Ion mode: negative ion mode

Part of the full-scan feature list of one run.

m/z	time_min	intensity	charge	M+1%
379.771	17.96	3.2e1	-	-
455.769	17.96	3.2e1	-	-
352.850	17.97	1.6e2	-	-
262.858	17.97	6.3e1	-	-
469.779	17.97	4.6e1	-	-
173.869	17.97	4.5e1	-	-
654.631	17.97	4.0e1	-	-
190.927	17.99	7.9e1	-	-
420.783	17.99	5.6e1	-	-
730.551	17.99	3.2e1	-	-
146.896	18.01	5.4e1	-	-
143.896	18.06	3.5e1	-	-
215.826	18.06	3.2e1	-	-
217.822	18.06	2.8e1	-	-
306.781	18.08	5.9e1	-	-
144.896	18.08	3.8e1	-	-
305.783	18.09	7.3e1	-	-
156.893	18.09	6.8e1	-	-
190.882	18.09	4.0e1	-	-
358.713	18.09	3.1e1	-	-
357.712	18.09	2.7e1	-	-
359.712	18.11	3.4e1	-	-
447.671	18.11	2.6e1	-	-
302.783	18.13	5.5e1	-	-
303.782	18.13	4.4e1	-	-
360.711	18.13	4.1e1	-	-
361.708	18.13	4.1e1	-	-
216.827	18.13	3.5e1	-	-
308.783	18.14	5.6e1	-	-
307.784	18.14	5.5e1	-	-
424.745	18.14	3.7e1	-	-
300.781	18.14	3.7e1	-	-
310.782	18.14	3.3e1	-	-
450.685	18.14	2.8e1	-	-
304.783	18.21	6.6e1	-	-
301.780	18.21	3.5e1	-	-
362.712	18.21	3.3e1	-	-
361.715	18.23	3.9e1	-	-
218.829	18.23	2.9e1	-	-
302.782	18.25	5.9e1	-	-
